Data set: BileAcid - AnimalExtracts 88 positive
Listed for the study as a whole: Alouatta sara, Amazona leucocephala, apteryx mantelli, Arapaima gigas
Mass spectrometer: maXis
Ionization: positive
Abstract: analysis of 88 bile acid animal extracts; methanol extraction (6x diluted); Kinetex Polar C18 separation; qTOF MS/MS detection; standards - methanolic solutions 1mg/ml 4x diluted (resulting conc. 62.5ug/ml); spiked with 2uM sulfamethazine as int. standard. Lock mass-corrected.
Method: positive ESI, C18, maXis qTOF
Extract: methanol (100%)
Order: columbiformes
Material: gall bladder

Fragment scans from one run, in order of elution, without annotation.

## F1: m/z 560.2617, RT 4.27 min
ProductMz	Abund
116.996	3.3
142.939	6.2
184.017	2.6
251.124	2.5
458.223	7.9
500.208	3.4
503.214	2.7
517.218	3.1
519.235	3.2
524.251	3.7
534.190	4.4
540.241	3.2
558.258	2.7
560.263	100.0

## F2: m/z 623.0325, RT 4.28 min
ProductMz	Abund
289.943	6.9
290.929	4.1
331.953	10.9
333.950	4.0
351.959	8.5
353.957	4.9
393.971	24.7
395.966	4.4
413.975	13.7
415.972	15.9
455.987	18.3
457.984	7.3
475.994	23.6
477.990	38.4
540.006	98.2
541.010	10.8
558.017	32.7
623.031	100.0

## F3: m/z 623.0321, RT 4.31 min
ProductMz	Abund
287.947	3.9
289.942	4.9
291.940	3.9
331.954	10.3
333.952	3.9
351.960	7.8
353.957	4.0
393.970	19.6
413.977	13.6
415.972	11.9
455.988	18.3
457.984	6.8
475.994	19.7
477.990	38.2
540.006	92.5
541.009	12.0
558.017	32.3
623.032	100.0

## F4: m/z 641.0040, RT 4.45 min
ProductMz	Abund
114.064	10.9
181.102	10.6
224.980	15.2
312.936	10.6
393.239	10.6
502.991	11.3
602.023	100.0
603.032	11.9
622.023	17.3

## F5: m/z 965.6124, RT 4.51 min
ProductMz	Abund
319.238	4.2
337.252	17.4
338.254	5.1
412.284	100.0
413.287	30.8
414.290	5.9
430.294	81.3
431.299	20.9
448.305	25.8
449.308	6.4
464.280	20.3
465.285	6.5
466.314	22.8
467.318	6.2

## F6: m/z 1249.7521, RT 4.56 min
ProductMz	Abund
464.282	100.0
465.286	29.3
466.289	10.3
482.294	70.3
483.295	22.6
484.295	7.6
500.304	41.5
501.306	13.4
981.583	4.2
999.601	60.1
1000.602	38.0
1001.600	17.5
1002.598	6.4

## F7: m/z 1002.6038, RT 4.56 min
ProductMz	Abund
464.283	100.0
465.286	32.9
466.285	9.8
482.293	13.0
483.296	4.0

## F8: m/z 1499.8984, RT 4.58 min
ProductMz	Abund
464.281	100.0
465.287	27.0
466.279	10.1
482.293	83.3
483.296	27.1
484.290	9.1
500.302	51.9
501.308	16.2
502.302	5.9
522.286	5.8
981.592	5.4
999.598	61.8
1000.601	46.9
1001.601	19.7
1002.603	5.7

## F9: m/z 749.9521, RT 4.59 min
ProductMz	Abund
464.282	100.0
465.286	24.9
466.288	8.5
482.298	10.8

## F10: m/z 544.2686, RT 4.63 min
ProductMz	Abund
109.097	7.6
251.830	5.3
372.987	5.2
433.472	5.8
447.764	6.1
544.268	100.0

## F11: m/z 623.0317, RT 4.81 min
ProductMz	Abund
269.936	4.6
287.947	4.9
289.943	7.2
331.955	12.4
333.951	4.4
351.960	8.4
393.971	19.4
413.977	12.5
415.973	14.3
455.987	19.7
457.982	7.0
475.994	21.2
477.989	38.5
540.006	96.5
541.009	12.5
558.018	34.1
559.019	4.7
623.032	100.0

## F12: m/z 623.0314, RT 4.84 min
ProductMz	Abund
287.949	4.7
289.943	5.9
290.927	4.4
329.958	4.6
331.954	12.2
351.960	8.1
353.955	5.3
393.970	23.5
413.976	13.1
415.973	14.6
455.987	20.2
457.985	5.3
475.995	18.5
477.990	40.5
540.006	97.6
541.008	10.4
558.018	37.8
623.032	100.0

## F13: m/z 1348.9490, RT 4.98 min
ProductMz	Abund
414.299	57.2
415.303	16.0
432.310	100.0
433.313	28.8
434.316	4.2
450.321	76.8
451.324	21.3
899.634	30.8
900.637	17.9
901.639	5.2

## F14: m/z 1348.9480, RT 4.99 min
ProductMz	Abund
414.300	62.8
415.303	17.5
432.310	100.0
433.314	28.8
434.317	5.0
450.321	63.4
451.324	18.9
899.634	16.3
900.638	10.4

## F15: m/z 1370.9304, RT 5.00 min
ProductMz	Abund
470.288	12.8
471.290	5.8
472.303	100.0
473.306	27.4
474.314	4.9
921.615	5.6

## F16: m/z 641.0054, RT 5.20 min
ProductMz	Abund
299.063	35.2
553.271	38.3
602.016	98.4
603.018	100.0

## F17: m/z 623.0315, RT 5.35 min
ProductMz	Abund
269.937	4.0
289.943	6.5
331.954	9.5
351.958	6.2
353.957	4.8
393.970	22.0
413.977	12.5
415.971	9.8
455.988	18.8
457.983	4.2
475.993	19.0
477.990	37.5
478.986	4.4
540.005	97.8
541.011	11.4
558.018	32.3
623.032	100.0

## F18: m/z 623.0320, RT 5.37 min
ProductMz	Abund
287.948	4.5
289.943	6.3
291.939	4.3
331.954	10.7
351.959	9.7
393.971	20.4
395.967	5.0
413.978	14.0
415.975	11.3
455.987	18.4
457.983	4.8
475.994	20.0
477.989	37.0
478.990	4.4
540.005	98.7
541.009	11.9
558.017	31.6
623.032	100.0

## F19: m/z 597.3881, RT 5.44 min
ProductMz	Abund
114.091	4.4
120.081	35.6
121.085	4.6
149.131	5.8
166.085	100.0
167.090	11.4
171.120	5.1
177.104	12.8
213.167	5.8
223.109	20.6
224.107	8.6
321.260	15.9
339.266	25.4
340.269	7.1
368.287	9.5
396.288	31.2
414.296	6.5
561.372	6.9

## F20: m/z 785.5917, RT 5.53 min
ProductMz	Abund
135.083	6.7
147.116	7.3
161.134	5.4
162.141	5.4
184.073	67.1
201.157	7.3
249.188	5.9
275.202	8.3
357.281	100.0
358.281	38.9
623.025	5.5
644.013	8.9
748.995	5.6

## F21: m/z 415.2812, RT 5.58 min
ProductMz	Abund
109.103	6.4
119.088	6.3
123.117	4.6
135.116	12.1
159.118	9.5
161.135	11.2
201.176	4.0
213.166	4.3
223.158	4.2
229.190	7.7
241.200	5.1
243.217	4.2
247.170	7.4
315.224	4.4
331.222	5.0
357.276	14.5
415.277	100.0

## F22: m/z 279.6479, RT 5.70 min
ProductMz	Abund
104.108	16.7
112.994	9.5
125.002	7.8
131.005	8.7
136.925	7.5
147.044	7.8
149.014	13.7
165.061	6.9
167.023	27.9
180.960	7.4
184.073	100.0
185.073	6.9
196.062	13.3
213.978	9.0
216.980	15.7
219.056	9.5
228.977	26.0
233.141	8.9

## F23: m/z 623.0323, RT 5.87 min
ProductMz	Abund
125.991	4.4
289.943	5.6
331.953	11.1
333.948	4.7
351.959	10.4
353.958	5.3
393.971	23.7
413.977	15.8
415.971	12.3
455.988	19.6
457.981	8.0
475.994	21.4
477.990	36.6
540.006	97.0
541.010	10.4
558.017	34.8
559.017	4.4
623.032	100.0

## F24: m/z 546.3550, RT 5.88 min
ProductMz	Abund
104.108	17.2
146.981	4.3
184.073	100.0
185.076	8.6
546.355	10.7

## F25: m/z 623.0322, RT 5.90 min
ProductMz	Abund
269.936	4.4
287.949	4.0
289.943	6.8
331.954	10.0
351.960	7.7
373.969	4.8
393.970	22.4
413.976	15.4
415.971	11.0
455.986	19.2
457.985	5.9
475.993	21.9
477.989	38.7
478.984	4.8
540.006	97.6
541.010	10.1
558.018	29.6
623.032	100.0

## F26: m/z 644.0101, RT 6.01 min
ProductMz	Abund
268.061	4.6
303.292	4.3
341.305	100.0
342.308	19.6
343.315	4.5
560.330	4.4
644.012	12.7

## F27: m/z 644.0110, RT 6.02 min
ProductMz	Abund
104.107	4.6
188.091	7.4
220.037	23.8
267.268	9.4
341.303	100.0
342.305	16.3
343.307	4.7
644.008	15.5

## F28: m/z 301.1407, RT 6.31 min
ProductMz	Abund
113.030	4.3
147.029	4.3
184.077	5.2
190.957	10.5
221.960	3.9
228.981	7.5
245.074	5.2
265.019	3.5
271.085	12.9
281.058	3.6
298.917	4.2
299.351	7.0
301.141	100.0

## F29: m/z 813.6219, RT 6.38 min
ProductMz	Abund
105.111	5.8
123.120	5.3
135.120	9.5
147.118	11.5
149.132	6.7
181.117	4.7
184.074	34.0
187.151	5.3
215.144	4.9
233.106	4.5
243.213	8.3
339.272	16.1
371.293	100.0
372.297	40.2
373.150	4.6
441.359	5.5
479.336	4.7
550.711	5.0

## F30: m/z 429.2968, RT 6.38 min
ProductMz	Abund
109.103	11.9
154.994	5.2
184.073	5.6
241.095	5.6
249.045	5.3
324.324	100.0
325.327	50.0
339.278	7.1
429.303	18.6

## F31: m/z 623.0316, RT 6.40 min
ProductMz	Abund
287.946	4.2
289.942	5.0
329.959	4.6
331.954	9.4
351.961	8.4
353.958	4.4
393.970	20.3
413.976	13.1
415.971	13.3
455.987	16.7
457.984	6.6
475.995	18.3
477.989	35.8
478.988	4.0
540.007	96.9
541.009	11.4
558.017	31.5
623.032	100.0

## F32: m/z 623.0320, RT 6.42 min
ProductMz	Abund
269.936	4.4
289.944	6.9
331.953	11.4
351.960	10.1
353.957	5.3
393.970	25.2
413.975	15.8
415.971	17.2
455.987	19.5
457.984	6.3
475.994	21.3
477.989	39.1
478.989	5.3
540.006	100.0
541.007	12.0
558.017	36.1
559.019	4.5
623.032	97.9

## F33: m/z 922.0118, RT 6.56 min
ProductMz	Abund
301.140	15.4
302.146	2.1
303.156	0.9
565.962	1.3
566.757	0.8
595.306	0.8
644.012	0.8
677.973	1.2
789.989	1.8
922.008	100.0

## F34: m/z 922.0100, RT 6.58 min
ProductMz	Abund
95.011	1.0
184.074	2.5
200.069	0.8
230.963	0.9
301.140	17.7
302.138	3.1
545.957	1.0
644.012	1.0
677.941	0.8
677.978	2.2
789.990	2.3
922.009	100.0

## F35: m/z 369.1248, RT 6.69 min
ProductMz	Abund
108.057	5.0
152.063	4.7
165.070	20.7
166.082	40.5
167.084	10.9
180.085	5.6
181.100	6.8
241.100	7.0
242.108	7.3
243.057	11.8
256.127	11.5
261.068	29.5
265.938	7.4
277.058	5.8
279.072	8.2
324.328	4.7
327.080	5.7
369.125	100.0

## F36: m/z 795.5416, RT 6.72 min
ProductMz	Abund
184.072	12.0
257.135	3.1
270.815	3.1
711.922	7.2
712.916	3.2
713.938	3.5
729.932	5.2
731.959	4.2
795.547	100.0

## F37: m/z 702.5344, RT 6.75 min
ProductMz	Abund
98.983	4.6
116.075	4.7
133.086	100.0
177.114	50.3
178.110	6.6
183.208	4.5
184.073	73.7
219.126	4.4
221.135	12.5
223.146	5.6
239.147	8.4
398.242	5.1
424.043	4.6
459.291	6.4
503.305	23.1
504.315	8.4
644.012	20.3
702.532	7.4

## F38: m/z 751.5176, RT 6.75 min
ProductMz	Abund
184.071	16.5
247.064	4.1
341.307	4.7
547.191	3.8
751.516	100.0

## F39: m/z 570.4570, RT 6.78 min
ProductMz	Abund
131.069	6.4
133.086	100.0
134.089	7.6
177.112	38.9
195.124	4.8
221.137	6.0
239.147	7.4
283.176	9.6
327.198	4.5
371.229	47.3
372.230	7.0
531.262	5.0

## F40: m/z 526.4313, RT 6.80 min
ProductMz	Abund
124.999	4.5
133.087	99.9
134.088	15.0
177.111	58.2
184.073	55.2
185.076	4.4
195.125	13.9
221.137	17.3
239.148	23.9
265.161	6.8
283.174	14.4
327.201	100.0
328.217	7.8
341.305	5.4
375.169	14.0
431.238	6.2
524.361	7.1

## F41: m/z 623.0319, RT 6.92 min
ProductMz	Abund
289.942	5.5
329.958	4.4
331.953	9.8
351.960	8.4
353.957	6.0
373.965	4.9
393.969	21.3
413.976	13.8
415.973	15.0
455.987	17.9
457.985	6.4
475.993	19.4
477.991	35.9
540.007	99.1
541.008	12.5
558.016	34.8
559.022	4.7
623.032	100.0

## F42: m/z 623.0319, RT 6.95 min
ProductMz	Abund
289.944	6.1
331.953	9.3
333.949	4.5
351.960	6.9
353.954	6.0
393.971	21.4
395.967	4.6
413.977	12.1
415.972	14.4
455.988	14.5
457.980	6.5
475.993	21.1
477.989	35.1
478.992	5.2
540.006	100.0
541.010	9.6
558.016	35.1
623.032	91.3

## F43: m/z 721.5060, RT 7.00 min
ProductMz	Abund
134.087	1.7
147.027	1.5
177.116	1.8
184.075	10.6
184.992	1.5
331.215	2.0
405.189	1.5
437.188	1.8
481.268	1.8
578.526	1.5
721.505	100.0

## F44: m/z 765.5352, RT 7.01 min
ProductMz	Abund
177.106	3.2
184.073	18.0
185.078	5.2
341.266	3.5
437.184	3.2
462.195	3.2
565.976	3.4
663.138	3.2
704.113	3.2
765.535	100.0

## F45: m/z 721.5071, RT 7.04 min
ProductMz	Abund
130.048	1.4
131.976	1.8
148.037	1.7
166.050	1.6
184.072	12.5
222.996	1.5
240.132	3.0
381.042	1.5
438.962	1.6
483.326	1.4
721.506	100.0

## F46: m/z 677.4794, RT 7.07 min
ProductMz	Abund
184.073	20.5
242.284	2.5
259.946	2.5
344.211	3.0
349.048	3.7
353.261	2.7
677.483	100.0

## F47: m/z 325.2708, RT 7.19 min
ProductMz	Abund
95.053	5.2
95.084	5.3
123.115	5.0
152.066	6.4
169.063	4.8
171.016	5.3
233.033	26.4
251.233	4.7
325.273	100.0

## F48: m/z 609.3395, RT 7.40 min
ProductMz	Abund
184.077	3.9
209.120	4.0
255.245	4.1
283.261	4.8
311.994	6.3
413.407	4.7
478.461	4.4
607.326	4.0
609.342	100.0

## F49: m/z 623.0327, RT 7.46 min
ProductMz	Abund
289.944	5.1
331.952	10.6
333.949	4.7
351.960	6.2
353.955	5.3
393.971	21.9
413.976	10.9
415.971	13.7
455.987	13.6
457.984	5.2
475.993	22.5
477.989	36.1
478.989	5.6
540.006	97.1
541.009	12.6
558.015	29.4
559.018	4.4
623.031	100.0

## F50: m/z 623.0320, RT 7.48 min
ProductMz	Abund
289.945	6.4
291.940	4.7
331.954	10.3
351.960	9.0
353.956	5.7
393.970	23.1
395.969	4.7
413.976	13.6
415.973	13.0
455.986	18.8
457.983	6.0
475.993	23.9
477.990	38.6
478.990	6.1
540.008	100.0
541.011	12.5
558.016	37.2
623.033	96.4

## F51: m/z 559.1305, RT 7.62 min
ProductMz	Abund
128.085	4.4
167.056	5.2
225.048	8.4
227.033	9.0
227.055	11.7
266.995	4.5
286.006	4.5
287.002	4.5
288.010	5.5
299.062	5.2
300.062	12.4
301.059	10.4
302.068	7.9
305.014	6.3
356.077	7.5
357.065	18.0
358.075	5.5
559.131	100.0

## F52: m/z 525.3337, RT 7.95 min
ProductMz	Abund
98.986	3.8
121.102	4.0
149.027	3.6
165.034	3.4
184.074	8.0
185.076	6.3
269.250	3.1
341.302	4.4
344.062	2.9
522.597	13.8
523.596	3.3
525.336	100.0

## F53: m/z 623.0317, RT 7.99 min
ProductMz	Abund
269.938	4.4
289.945	7.1
291.937	5.7
329.957	5.0
331.954	10.9
333.950	4.5
351.960	8.4
393.971	23.1
413.977	14.6
415.974	13.7
455.988	18.3
457.985	6.7
475.992	20.8
477.989	40.7
540.007	100.0
541.010	11.5
558.017	31.6
623.035	79.5

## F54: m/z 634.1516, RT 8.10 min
ProductMz	Abund
223.061	10.6
224.064	6.9
225.044	5.2
226.044	5.6
286.012	10.4
288.006	6.4
299.059	5.4
300.066	8.7
301.059	10.1
305.015	4.6
355.069	10.6
356.070	7.0
357.069	14.1
358.068	8.4
359.055	5.1
361.027	6.0
362.032	5.7
634.151	100.0

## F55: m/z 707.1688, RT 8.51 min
ProductMz	Abund
167.055	3.7
223.065	11.2
224.065	5.7
225.059	5.7
285.009	5.9
299.064	10.4
300.063	4.7
301.060	10.5
355.071	15.1
356.071	11.0
357.070	13.2
358.066	4.8
359.028	10.1
360.029	6.6
361.025	9.6
373.093	4.2
431.087	5.3
707.169	100.0

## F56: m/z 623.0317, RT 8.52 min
ProductMz	Abund
287.948	4.4
289.944	7.6
331.955	10.8
351.959	8.4
353.954	4.8
393.972	19.6
395.965	4.9
413.976	13.2
415.972	15.0
455.986	20.5
457.984	6.0
475.994	22.4
477.989	36.0
478.988	5.3
540.007	100.0
541.008	11.7
558.018	32.1
623.032	98.8

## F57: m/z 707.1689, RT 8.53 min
ProductMz	Abund
184.073	6.6
223.063	8.7
224.066	5.6
225.044	7.8
225.062	7.0
285.005	8.1
287.006	7.9
299.059	10.3
300.062	8.6
301.061	11.0
355.070	15.0
356.070	10.0
357.066	22.1
358.066	5.9
359.029	9.5
360.031	6.3
361.025	9.5
707.166	100.0

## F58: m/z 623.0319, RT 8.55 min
ProductMz	Abund
289.944	6.8
331.954	9.5
351.961	9.0
353.955	5.3
393.970	21.9
413.976	12.0
415.974	14.4
455.987	17.8
457.981	5.7
475.993	18.5
477.988	37.3
478.987	4.3
540.005	100.0
541.009	12.0
558.016	29.1
623.032	98.2

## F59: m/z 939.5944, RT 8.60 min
ProductMz	Abund
219.175	4.5
319.168	9.4
375.234	4.4
376.240	2.9
415.178	4.7
416.172	6.0
455.308	17.2
456.323	5.8
471.242	4.4
509.341	8.7
510.347	6.6
527.300	4.4
528.297	3.5
582.236	2.3
661.402	3.7
780.557	2.4
939.600	100.0

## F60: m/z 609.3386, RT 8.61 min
ProductMz	Abund
124.042	2.3
124.088	13.0
125.078	7.5
126.068	2.6
283.272	3.3
552.392	2.2
572.383	2.3
607.420	2.2
609.339	100.0

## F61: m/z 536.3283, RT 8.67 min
ProductMz	Abund
195.022	5.8
239.152	7.2
253.042	53.2
254.045	7.9
271.056	8.3
281.303	6.3
282.280	100.0
283.282	9.7
299.047	5.6
299.305	9.8
309.106	61.7
310.110	11.0
327.119	9.5
365.164	56.5
366.172	12.4
383.181	7.9
421.228	8.7
477.304	5.7

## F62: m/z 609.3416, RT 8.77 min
ProductMz	Abund
186.080	3.6
212.070	4.1
230.072	3.6
408.426	3.7
609.337	100.0

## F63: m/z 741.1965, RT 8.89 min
ProductMz	Abund
149.044	9.4
167.055	46.0
225.043	20.3
239.095	37.0
240.095	9.3
281.051	10.4
285.008	10.2
299.062	100.0
300.063	26.2
301.060	11.6
341.018	6.5
344.977	14.8
355.069	14.7
359.028	50.7
360.030	9.8
361.029	10.7
415.036	21.6
429.088	6.8

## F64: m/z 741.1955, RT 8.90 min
ProductMz	Abund
149.046	12.7
167.054	67.6
168.054	9.9
225.043	33.8
239.096	41.3
240.094	10.4
281.051	15.0
285.013	10.8
299.061	100.0
300.061	31.9
301.057	26.0
344.974	16.4
355.071	20.5
359.028	51.0
360.028	20.4
361.027	10.4
415.036	20.3
429.084	7.7

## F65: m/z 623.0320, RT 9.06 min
ProductMz	Abund
287.947	5.2
289.943	5.8
290.927	4.8
331.955	11.0
351.961	6.7
353.955	5.8
393.970	22.7
413.977	13.5
415.971	12.8
455.987	19.2
457.981	5.7
475.993	23.1
477.989	38.2
540.006	100.0
541.010	11.9
558.015	33.6
559.017	4.6
623.032	95.3

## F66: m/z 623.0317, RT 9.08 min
ProductMz	Abund
269.937	4.2
289.943	6.0
331.955	9.2
351.961	9.2
393.971	17.7
395.966	4.5
413.977	14.3
415.972	13.9
455.986	15.5
457.983	6.1
475.993	21.7
477.989	38.0
478.988	4.4
540.007	95.8
541.009	13.2
558.017	30.3
559.019	4.0
623.032	100.0

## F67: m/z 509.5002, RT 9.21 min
ProductMz	Abund
226.214	6.3
253.262	14.9
254.247	100.0
255.251	10.2
256.259	5.6
271.276	11.4
281.300	12.3
282.279	88.0
283.280	17.7
299.302	12.8
310.309	5.3

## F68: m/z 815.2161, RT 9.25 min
ProductMz	Abund
167.054	49.4
184.075	15.0
225.041	28.0
239.096	67.9
240.093	22.5
285.012	39.4
299.063	100.0
300.065	24.0
301.063	10.9
344.979	23.4
355.071	96.1
356.073	28.1
357.068	24.2
359.030	43.8
360.027	12.1
373.081	18.8
415.038	26.3
418.996	12.1

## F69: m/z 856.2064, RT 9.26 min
ProductMz	Abund
223.064	14.9
287.010	13.3
299.062	29.4
300.065	15.4
301.059	17.2
355.068	42.6
356.073	29.1
357.068	50.1
358.070	19.3
359.035	13.7
360.026	17.6
361.023	20.9
371.101	17.1
372.105	14.1
373.099	12.8
374.097	12.4
431.086	18.7
856.209	100.0

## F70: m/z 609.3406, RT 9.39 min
ProductMz	Abund
125.102	8.2
225.105	6.4
309.332	10.3
324.289	18.8
352.326	5.6
607.404	6.6
609.342	100.0

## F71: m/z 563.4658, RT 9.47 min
ProductMz	Abund
109.103	18.8
163.108	14.9
191.108	20.6
209.117	92.3
210.118	20.8
219.175	12.5
237.111	78.1
238.112	15.3
247.168	19.9
265.179	35.4
281.297	24.5
282.277	68.3
293.176	12.8
299.308	28.0
309.335	13.5
310.311	100.0
545.443	10.4
546.453	19.9

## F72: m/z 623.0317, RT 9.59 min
ProductMz	Abund
289.942	6.4
290.928	4.3
331.954	12.0
351.959	8.1
353.956	5.2
393.970	24.4
395.964	4.9
413.975	13.1
415.971	11.1
455.986	18.0
457.981	5.7
475.994	22.4
477.989	37.6
478.988	4.4
540.006	100.0
541.008	11.1
558.016	32.2
623.032	93.8

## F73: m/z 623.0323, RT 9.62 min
ProductMz	Abund
289.944	7.2
291.937	4.4
331.954	13.2
351.958	7.8
373.963	5.1
393.971	20.6
395.966	4.8
413.978	15.7
415.972	15.2
455.987	21.9
457.981	6.0
475.995	21.5
477.989	39.1
478.987	5.0
540.007	100.0
541.009	11.8
558.017	31.5
623.033	99.6

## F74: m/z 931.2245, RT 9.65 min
ProductMz	Abund
224.064	15.5
225.039	16.2
285.018	18.3
299.062	24.5
301.056	26.0
355.072	49.7
356.071	36.0
357.070	52.5
358.067	28.6
359.032	20.0
360.031	14.7
361.025	15.9
373.092	17.5
430.093	23.0
431.085	24.5
432.091	18.0
929.225	73.9
931.222	100.0
